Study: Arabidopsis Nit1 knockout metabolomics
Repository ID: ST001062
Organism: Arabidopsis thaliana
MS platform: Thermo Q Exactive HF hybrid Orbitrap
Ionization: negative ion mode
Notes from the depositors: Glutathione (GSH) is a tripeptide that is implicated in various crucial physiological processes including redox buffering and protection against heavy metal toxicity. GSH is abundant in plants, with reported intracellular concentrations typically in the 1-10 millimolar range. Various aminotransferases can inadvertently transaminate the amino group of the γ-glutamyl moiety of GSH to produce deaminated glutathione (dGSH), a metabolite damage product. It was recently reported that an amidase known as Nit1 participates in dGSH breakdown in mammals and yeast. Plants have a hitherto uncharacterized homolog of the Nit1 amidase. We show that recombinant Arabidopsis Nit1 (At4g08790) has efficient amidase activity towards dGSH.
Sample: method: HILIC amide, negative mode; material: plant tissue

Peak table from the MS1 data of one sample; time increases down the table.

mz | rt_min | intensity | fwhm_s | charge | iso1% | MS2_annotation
190.928 | 0.02 | 1.0e7 | 3 | 1 | 3 |
146.938 | 0.02 | 8.8e6 | 3 | 1 | 2 |
90.009 | 0.76 | 7.2e6 | 3 | 1 | 5 |
98.948 | 0.79 | 1.6e7 | 1 | - | - |
94.003 | 0.84 | 6.7e6 | 1 | 1 | 4 |
93.008 | 0.89 | 5.3e6 | 2 | 1 | 5 |
566.883 | 0.91 | 1.2e7 | 2 | 1 | 15 |
570.877 | 0.91 | 6.2e6 | 2 | 1 | 14 |
564.886 | 0.91 | 5.3e6 | 2 | 1 | 15 |
474.879 | 0.92 | 1.9e7 | 2 | 1 | 12 |
428.874 | 0.92 | 1.7e7 | 2 | 1 | 10 |
318.905 | 0.92 | 1.4e7 | 2 | 1 | 7 |
316.908 | 0.92 | 1.2e7 | 2 | 1 | 7 |
472.882 | 0.92 | 9.5e6 | 2 | 1 | 12 |
464.851 | 0.92 | 9.4e6 | 2 | 1 | 9 |
61.987 | 0.92 | 9.4e6 | 2 | - | - |
426.877 | 0.92 | 8.8e6 | 2 | 1 | 9 |
478.873 | 0.92 | 6.7e6 | 2 | 1 | 10 |
432.868 | 0.92 | 5.9e6 | 2 | 1 | 10 |
61.987 | 0.93 | 7.8e6 | 2 | - | - |
163.025 | 0.93 | 6.2e6 | 2 | 1 | 7 |
104.024 | 0.95 | 1.1e7 | 2 | 1 | 5 |
91.029 | 0.95 | 6.5e6 | 2 | 1 | 5 |
61.987 | 0.96 | 6.3e6 | 2 | - | - |
135.970 | 1.01 | 1.2e7 | 2 | 1 | 2 | C2H2NO4S-
126.904 | 1.03 | 4.1e7 | 2 | - | - |
68.013 | 1.03 | 1.5e7 | 2 | - | - |
222.937 | 1.03 | 1.5e7 | 2 | 1 | 4 |
61.987 | 1.03 | 5.1e6 | 4 | - | - |
160.040 | 1.03 | 1.4e7 | 2 | 1 | 10 |
265.148 | 1.04 | 7.9e6 | 2 | 1 | 12 |
144.044 | 1.04 | 7.4e6 | 2 | 1 | 9 |
321.938 | 1.07 | 1.3e7 | 2 | 1 | 7 |
287.836 | 1.07 | 1.2e7 | 2 | 1 | 5 |
157.900 | 1.07 | 8.1e6 | 2 | 1 | 1 |
199.881 | 1.07 | 6.2e6 | 3 | - | - |
229.861 | 1.07 | 5.9e6 | 3 | 1 | 1 |
426.968 | 1.09 | 7.5e6 | 2 | 1 | 8 |
263.016 | 1.16 | 7.3e6 | 3 | 1 | 7 |
173.008 | 1.16 | 6.7e6 | 3 | 1 | 6 | C6H5O6-
235.997 | 1.16 | 6.3e6 | 3 | 1 | 8 |
117.018 | 1.16 | 5.8e6 | 3 | 1 | 5 | C4H5O4-
138.019 | 1.17 | 5.1e6 | 2 | 1 | 7 |
122.024 | 1.19 | 6.6e6 | 2 | 1 | 7 |
339.200 | 1.20 | 7.2e6 | 2 | 1 | 21 |
325.184 | 1.21 | 8.8e6 | 4 | 1 | 20 |
126.904 | 1.23 | 2.7e8 | 2 | - | - |
271.844 | 1.23 | 2.0e7 | 2 | - | - |
299.875 | 1.23 | 8.1e6 | 2 | - | - |
311.169 | 1.23 | 1.3e7 | 2 | 1 | 18 |
254.982 | 1.24 | 1.1e7 | 2 | 1 | 6 | C6H7O9S-
315.029 | 1.25 | 6.8e6 | 2 | 1 | 12 |
68.994 | 1.26 | 2.9e7 | 2 | 1 | 2 |
112.984 | 1.26 | 1.7e8 | 2 | - | - |
287.002 | 1.28 | 1.0e7 | 2 | 1 | 10 |
223.061 | 1.28 | 9.4e6 | 2 | 1 | 12 | Sinapic acid, C11H12O5 [M-H]-
219.014 | 1.29 | 3.5e7 | 2 | 1 | 8 | C7H7O8-
208.985 | 1.29 | 7.8e6 | 2 | - | - |
129.018 | 1.29 | 5.1e6 | 2 | 1 | 5 | C5H5O4-
137.023 | 1.32 | 1.9e7 | 2 | 1 | 8 |
417.060 | 1.34 | 1.0e7 | 2 | 1 | 19 |
381.083 | 1.34 | 9.0e6 | 2 | 1 | 18 | C17H17O10-
427.088 | 1.34 | 8.3e6 | 2 | 1 | 18 |
274.072 | 1.35 | 9.8e6 | 2 | 1 | 16 | C14H12NO5-
380.099 | 1.35 | 8.1e6 | 2 | 1 | 17 |
187.097 | 1.35 | 7.1e6 | 2 | - | - | Azelaic acid, C9H16O4 [M-H]-
370.070 | 1.35 | 6.3e6 | 2 | 1 | 18 |
334.093 | 1.35 | 6.1e6 | 2 | - | - |
318.905 | 1.36 | 9.3e6 | 2 | - | - |
316.908 | 1.36 | 7.6e6 | 2 | - | - |
315.030 | 1.36 | 6.8e6 | 2 | 1 | 12 |
163.024 | 1.36 | 1.6e7 | 2 | 1 | 6 |
82.953 | 1.36 | 1.3e7 | 1 | - | - |
283.982 | 1.36 | 6.6e6 | 1 | 1 | 9 |
88.969 | 1.36 | 6.0e6 | 1 | - | - |
186.113 | 1.36 | 5.8e6 | 2 | 1 | 9 |
226.003 | 1.37 | 2.8e7 | 2 | 1 | 5 |
263.016 | 1.37 | 7.4e6 | 2 | 1 | 7 |
175.024 | 1.37 | 5.5e6 | 3 | 1 | 6 |
173.008 | 1.37 | 5.3e6 | 2 | 1 | 5 | C6H5O6-
235.997 | 1.37 | 5.3e6 | 2 | 1 | 8 |
211.988 | 1.38 | 6.5e6 | 2 | 1 | 4 |
591.173 | 1.41 | 1.3e7 | 2 | 1 | 30 | C28H31O14-
129.018 | 1.43 | 5.8e6 | 2 | 1 | 5 | C5H5O4-
155.034 | 1.50 | 1.2e7 | 2 | 1 | 8 | C7H7O4-
117.055 | 1.50 | 5.2e6 | 3 | 1 | 6 | C5H9O3-
178.036 | 1.53 | 7.3e6 | 3 | 1 | 6 |
82.953 | 1.64 | 5.3e6 | 7 | - | - |
134.864 | 1.67 | 5.1e6 | 2 | - | - |
103.039 | 1.67 | 5.5e6 | 2 | 1 | 4 | C4H7O3-
137.035 | 1.71 | 6.1e6 | 6 | 1 | 7 |
61.987 | 1.93 | 1.3e7 | 2 | - | - |
61.987 | 1.94 | 2.6e7 | 2 | - | - |
364.115 | 1.98 | 5.2e6 | 4 | 1 | 17 |
61.987 | 1.98 | 1.7e8 | 1 | - | - |
61.987 | 2.00 | 2.5e8 | 3 | - | - |
61.987 | 2.03 | 3.2e8 | 2 | - | - |
61.987 | 2.05 | 4.1e8 | 2 | - | - |
146.965 | 2.05 | 5.9e6 | 8 | - | - |
463.146 | 2.05 | 5.1e6 | 5 | 1 | 24 | C19H27O13-
